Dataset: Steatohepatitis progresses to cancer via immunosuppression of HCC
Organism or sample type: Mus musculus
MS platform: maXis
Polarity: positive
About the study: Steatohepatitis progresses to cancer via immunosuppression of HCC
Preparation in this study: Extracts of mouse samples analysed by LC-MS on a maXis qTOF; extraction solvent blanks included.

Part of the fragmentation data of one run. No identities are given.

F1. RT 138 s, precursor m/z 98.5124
77.972 55.1, 78.000 100.0, 87.005 49.0, 96.011 57.1

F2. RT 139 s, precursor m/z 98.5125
77.001 33.3, 86.006 63.2, 87.004 88.5, 96.009 100.0, 96.880 41.4

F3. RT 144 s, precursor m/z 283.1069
96.044 13.9, 144.079 14.2, 146.058 72.2, 146.954 12.3, 156.078 12.3, 188.070 100.0, 189.070 13.6, 197.085 12.5, 268.161 13.1, 283.105 68.1

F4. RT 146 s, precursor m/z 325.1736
86.096 9.4, 116.070 9.2, 120.082 8.7, 145.065 7.4, 181.099 11.9, 211.109 8.0, 309.158 7.5, 316.719 7.2, 323.142 13.2, 325.172 100.0

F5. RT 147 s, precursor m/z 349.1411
84.085 19.6, 208.077 21.8, 235.108 16.0, 243.072 17.9, 254.078 50.0, 271.104 30.8, 301.131 26.9, 331.129 100.0, 332.128 32.1, 349.143 69.5

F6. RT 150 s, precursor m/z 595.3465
125.106 28.0, 184.171 32.0, 307.101 28.0, 309.167 100.0, 431.153 26.3, 501.226 25.7, 592.192 37.1, 592.326 45.7, 593.247 34.9, 593.291 33.2

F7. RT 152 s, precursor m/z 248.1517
120.058 5.5, 132.059 8.4, 155.118 10.3, 225.090 71.0, 226.091 16.2, 227.147 8.6, 227.221 5.6, 229.204 22.3, 230.204 6.9, 248.152 100.0

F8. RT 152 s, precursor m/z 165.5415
84.959 21.7, 113.967 32.0, 127.983 12.7, 131.047 16.8, 132.043 32.4, 145.053 15.2, 146.060 14.3, 153.014 100.0, 154.027 22.1, 162.022 39.7

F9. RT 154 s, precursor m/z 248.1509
111.050 16.0, 119.049 19.7, 155.115 30.3, 225.088 95.9, 226.090 43.4, 227.147 27.9, 229.197 29.9, 230.204 16.8, 240.141 18.8, 248.154 100.0

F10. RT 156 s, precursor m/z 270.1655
112.113 26.8, 129.139 11.1, 147.043 100.0, 155.115 22.1, 163.077 15.1, 191.070 84.3, 192.074 13.8, 204.109 10.9, 211.145 10.9, 264.803 10.1

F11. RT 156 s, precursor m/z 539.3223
129.139 10.7, 147.041 14.1, 191.071 28.7, 229.202 7.4, 247.145 7.5, 248.130 9.5, 319.203 10.1, 498.492 9.3, 537.228 13.2, 539.323 100.0

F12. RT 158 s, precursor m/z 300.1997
86.100 15.3, 110.102 10.4, 123.114 18.3, 172.051 10.9, 193.140 12.2, 255.133 12.0, 278.822 10.4, 293.153 11.7, 298.145 12.0, 300.199 100.0

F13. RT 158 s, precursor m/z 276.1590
98.065 7.8, 125.091 7.6, 131.129 7.8, 149.018 7.5, 157.111 12.9, 173.060 6.5, 207.074 8.4, 245.199 6.9, 270.135 7.3, 276.156 100.0

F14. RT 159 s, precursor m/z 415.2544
89.061 62.5, 133.086 36.6, 136.075 38.4, 141.066 21.4, 160.074 21.0, 202.104 39.7, 227.110 20.5, 349.021 25.0, 413.272 28.1, 415.254 100.0

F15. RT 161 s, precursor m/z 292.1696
166.093 18.7, 209.098 13.4, 216.137 12.4, 223.028 14.1, 264.134 12.4, 266.837 13.4, 269.035 19.4, 270.069 14.1, 277.123 16.4, 292.174 100.0

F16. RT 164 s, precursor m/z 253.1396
84.047 7.5, 146.056 10.5, 149.108 6.9, 194.117 6.2, 201.073 6.7, 207.091 7.1, 223.102 6.7, 235.173 7.1, 236.138 6.4, 253.139 100.0

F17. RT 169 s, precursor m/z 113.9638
90.948 76.2, 113.963 100.0

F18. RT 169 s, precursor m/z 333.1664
137.070 19.1, 144.082 12.5, 171.001 15.1, 174.052 12.8, 189.055 17.8, 215.115 16.1, 291.142 19.4, 292.141 13.2, 302.126 25.3, 333.169 100.0

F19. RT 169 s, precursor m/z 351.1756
128.069 11.8, 143.094 15.5, 202.109 17.5, 216.121 9.3, 248.141 100.0, 249.141 15.8, 266.142 9.7, 331.198 11.5, 333.172 13.3, 349.131 18.9

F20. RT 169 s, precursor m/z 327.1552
182.076 29.7, 194.118 46.6, 222.111 68.0, 224.134 55.3, 250.106 100.0, 264.119 32.0, 267.136 64.4, 274.107 40.6, 292.117 43.8, 327.157 58.9

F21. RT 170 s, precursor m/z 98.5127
87.002 34.9, 88.002 31.2, 90.004 15.6, 95.015 34.9, 96.010 100.0, 97.010 25.7

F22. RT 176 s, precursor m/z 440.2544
147.043 31.0, 201.055 100.0, 204.100 44.5, 256.059 43.2, 294.219 52.6, 298.108 40.7, 323.094 50.3, 422.160 47.1, 438.228 40.0, 440.252 66.8

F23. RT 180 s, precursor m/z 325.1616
123.110 60.0, 184.105 63.6, 209.792 60.0, 263.188 65.5, 264.164 61.8, 279.177 72.7, 302.204 76.4, 306.368 70.9, 307.153 100.0, 308.152 100.0

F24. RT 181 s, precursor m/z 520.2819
120.080 11.4, 140.076 9.2, 166.085 9.2, 206.118 33.7, 207.121 14.6, 263.141 13.1, 277.193 10.3, 425.244 12.9, 518.207 8.9, 520.276 100.0

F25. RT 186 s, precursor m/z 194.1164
148.077 21.5, 148.129 14.2, 148.987 16.3, 160.068 13.8, 161.054 11.4, 161.095 29.3, 164.986 11.8, 166.036 18.3, 183.028 11.8, 194.115 100.0

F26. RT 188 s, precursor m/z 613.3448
129.108 8.2, 285.044 7.3, 295.140 7.5, 350.784 6.8, 383.172 7.5, 426.145 6.8, 502.734 7.5, 579.162 6.8, 611.768 7.1, 613.337 100.0

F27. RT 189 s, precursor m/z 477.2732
116.070 29.5, 120.079 69.5, 187.143 72.7, 215.138 42.3, 263.137 97.7, 327.088 27.7, 362.205 99.1, 459.136 24.1, 475.285 27.7, 477.267 100.0

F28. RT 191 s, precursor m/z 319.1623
138.090 16.2, 203.111 16.2, 204.117 18.4, 212.099 15.9, 231.115 30.6, 246.139 35.1, 247.141 22.5, 256.186 16.2, 283.146 19.6, 319.165 100.0

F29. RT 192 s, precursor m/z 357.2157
116.069 24.5, 152.055 25.8, 164.051 18.9, 202.103 25.8, 216.126 26.6, 250.157 100.0, 316.124 45.1, 330.168 23.6, 355.706 32.6, 357.219 98.3

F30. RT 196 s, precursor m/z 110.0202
87.004 100.0, 90.010 19.5, 95.010 21.3, 96.008 15.2, 97.986 17.1, 99.014 18.9, 103.998 20.1, 105.013 23.8
